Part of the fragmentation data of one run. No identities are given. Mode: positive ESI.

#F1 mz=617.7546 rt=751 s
312.1468 <755>, 335.0648 <607>, 359.8968 <627>, 361.1063 <670>, 441.1783 <612>, 442.8980 <676>, 466.0249 <598>, 469.9908 <680>, 499.1795 <645>, 530.9595 <597>, 535.1318 <778>, 536.8988 <787>, 582.4733 <594>, 587.3343 <1000>

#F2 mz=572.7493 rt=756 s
283.1208 <559>, 293.0883 <435>, 358.0085 <421>, 402.8968 <418>, 467.3103 <1000>, 468.3936 <601>, 469.2075 <413>, 474.2402 <413>, 489.9648 <665>, 491.1207 <623>, 535.2094 <352>, 542.0845 <363>, 553.5898 <360>, 554.2828 <543>

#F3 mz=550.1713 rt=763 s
294.1239 <337>, 419.1624 <153>, 444.2776 <952>, 445.2271 <358>, 445.3959 <194>, 446.3026 <105>, 466.0687 <107>, 467.0105 <100>, 477.1135 <716>, 478.0208 <106>, 479.0639 <158>, 503.0102 <107>, 532.4080 <159>, 548.4490 <1000>

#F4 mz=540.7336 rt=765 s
256.1237 <1000>, 257.1467 <350>, 258.8033 <209>, 283.0950 <390>, 284.1116 <502>, 308.1783 <193>, 311.0658 <642>, 312.1962 <240>, 326.9223 <200>, 408.9368 <237>, 496.2971 <373>, 522.0745 <334>, 522.2902 <371>, 524.1490 <293>

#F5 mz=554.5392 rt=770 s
270.1765 <858>, 271.0438 <83>, 271.3171 <106>, 283.1517 <644>, 284.1416 <159>, 298.1562 <688>, 299.0756 <96>, 311.1222 <1000>, 312.1297 <437>, 326.9526 <126>, 422.1470 <78>, 474.1724 <166>, 509.2406 <91>, 537.1935 <403>

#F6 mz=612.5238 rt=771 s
220.9449 <182>, 283.0129 <83>, 284.1835 <85>, 357.2421 <148>, 370.9580 <86>, 426.1173 <94>, 529.2864 <91>, 530.9736 <187>, 556.1467 <78>, 567.1194 <88>, 594.3668 <160>, 595.3367 <1000>, 596.1254 <153>, 596.4543 <152>

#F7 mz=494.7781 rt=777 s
270.1793 <1000>, 271.2127 <195>, 298.1890 <118>

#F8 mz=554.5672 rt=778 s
176.9293 <219>, 270.1621 <668>, 282.9219 <337>, 298.1519 <291>, 311.1136 <1000>, 324.8658 <255>, 391.0825 <277>, 400.2405 <292>, 449.1582 <294>, 451.1728 <267>, 462.3656 <380>, 471.0817 <388>, 510.0877 <286>, 538.3149 <223>

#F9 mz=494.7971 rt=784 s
165.0531 <126>, 194.8656 <133>, 270.1895 <1000>, 271.1452 <271>, 293.8654 <98>, 378.2094 <69>, 411.9911 <73>, 449.0676 <166>, 467.0878 <79>, 476.3349 <109>, 477.1696 <89>, 478.3112 <88>, 479.2092 <89>, 493.2425 <136>

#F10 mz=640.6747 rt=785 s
256.1523 <70>, 283.0992 <1000>, 284.0123 <131>, 285.0515 <72>, 304.9059 <104>, 422.9907 <68>, 438.9597 <88>, 556.8053 <74>, 557.0193 <129>, 577.4911 <105>, 585.4207 <74>, 622.2411 <151>, 622.6603 <92>, 623.0189 <88>

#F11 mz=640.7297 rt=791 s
283.1216 <1000>, 340.8373 <92>, 366.9903 <87>, 422.9595 <102>, 471.1038 <112>, 481.0222 <115>, 557.2031 <161>, 558.3044 <126>, 559.1285 <203>, 561.3036 <79>, 583.2094 <95>, 594.3969 <121>, 595.2659 <135>, 623.3361 <104>

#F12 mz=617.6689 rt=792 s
320.0957 <418>, 360.1425 <459>, 456.1178 <582>, 475.1469 <486>, 499.2600 <600>, 534.8350 <380>, 535.2062 <477>, 537.1903 <1000>, 543.2616 <682>, 550.2721 <378>, 575.4943 <357>, 598.6383 <410>, 599.2949 <350>, 599.4757 <324>

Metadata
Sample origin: Fungi
MS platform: amaZon X
Preparation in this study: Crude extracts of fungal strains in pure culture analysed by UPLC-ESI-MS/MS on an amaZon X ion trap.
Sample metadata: material: crude extract of pure fungal culture; method: UPLC-ESI-MS/MS, amaZon X; setting: root endosphere isolate
Dataset: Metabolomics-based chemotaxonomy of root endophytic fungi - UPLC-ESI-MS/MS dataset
